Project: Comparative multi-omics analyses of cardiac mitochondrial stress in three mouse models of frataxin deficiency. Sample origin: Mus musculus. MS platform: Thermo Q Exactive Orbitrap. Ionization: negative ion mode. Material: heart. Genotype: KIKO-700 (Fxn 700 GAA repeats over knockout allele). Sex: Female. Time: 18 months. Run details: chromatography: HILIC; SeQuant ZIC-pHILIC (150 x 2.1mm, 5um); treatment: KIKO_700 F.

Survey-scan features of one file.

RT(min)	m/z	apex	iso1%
14.50	118.005	1.6e4	-
14.50	173.057	1.3e4	-
14.53	98.964	5.4e4	-
14.53	97.959	4.2e4	-
14.53	330.851	2.2e4	-
14.53	128.010	2.1e4	-
14.53	434.823	2.0e4	-
14.53	218.885	1.8e4	-
14.53	352.833	1.8e4	-
14.53	130.014	1.7e4	-
14.53	191.046	1.3e4	-
14.53	132.057	1.2e4	-
14.55	314.877	1.2e5	-
14.55	535.084	1.0e5	36
14.55	178.963	8.3e4	-
14.55	176.917	8.0e4	-
14.55	456.806	4.5e4	-
14.55	167.504	3.6e4	-
14.55	330.841	3.3e4	-
14.55	338.854	2.5e4	-
14.55	412.852	1.7e4	-
14.55	118.030	1.5e4	-
14.57	292.895	2.8e4	-
14.57	254.894	2.7e4	-
14.57	232.883	2.7e4	-
14.57	312.894	1.4e4	-
14.59	196.885	1.0e5	-
14.59	218.905	7.7e4	-
14.59	433.983	7.0e4	-
14.59	118.942	5.3e4	-
14.59	138.031	5.0e4	-
14.59	604.070	3.5e4	-
14.59	314.886	3.1e4	-
14.59	96.963	3.0e4	-
14.59	150.001	3.0e4	-
14.59	455.964	2.7e4	-
14.59	553.932	2.4e4	-
14.59	194.856	2.1e4	-
14.59	354.061	1.9e4	-
14.59	197.056	1.6e4	-
14.59	308.048	1.5e4	-
14.59	260.953	1.4e4	-
14.62	238.891	6.8e4	-
14.62	131.082	6.1e4	-
14.62	336.868	5.9e4	-
14.62	135.031	4.6e4	-
14.62	254.949	3.6e4	-
14.62	218.944	3.3e4	-
14.62	260.873	2.5e4	-
14.62	178.950	2.0e4	-
14.62	358.840	2.0e4	-
14.62	128.040	2.0e4	-
14.62	314.864	1.9e4	-
14.62	156.939	1.6e4	-
14.62	96.956	1.6e4	-
14.62	217.909	1.5e4	-
14.62	198.950	1.3e4	-
14.64	259.839	6.0e4	-
14.64	160.025	4.7e4	-
14.64	158.950	2.0e4	-
14.66	168.981	4.1e4	-
14.66	357.998	1.8e4	-
14.66	304.924	1.8e4	-
14.66	135.895	1.7e4	-
14.66	127.998	1.7e4	-
14.66	143.054	1.4e4	-
14.68	254.982	8.1e4	-
14.68	177.032	2.9e4	-
14.68	288.987	2.6e4	-
14.68	128.030	2.4e4	-
14.68	119.030	2.0e4	-
14.68	128.031	1.8e4	-
14.68	230.997	1.5e4	-
14.68	358.850	1.5e4	-
14.68	204.989	1.4e4	-
14.68	231.006	1.2e4	-
14.70	103.004	8.1e4	-
14.70	200.945	6.6e4	-
14.70	238.901	3.9e4	-
14.70	181.938	2.1e4	-
14.70	298.024	1.9e4	-
14.70	129.970	1.5e4	-
14.70	380.543	1.5e4	-
14.70	343.050	1.4e4	-
14.70	223.009	1.4e4	-
14.73	270.925	3.0e4	-
14.73	150.001	2.7e4	-
14.73	442.017	2.2e4	-
14.73	282.947	1.8e4	-
14.75	137.986	2.0e4	-
14.75	536.084	1.3e4	-
14.77	170.997	1.2e4	-
14.80	159.114	1.0e5	-
14.80	292.915	1.5e4	-
14.80	142.996	1.2e4	-
14.82	194.946	1.2e5	-
14.82	216.928	9.7e4	-
14.82	218.006	2.6e4	-
14.82	238.981	2.3e4	-
14.82	272.883	1.8e4	-
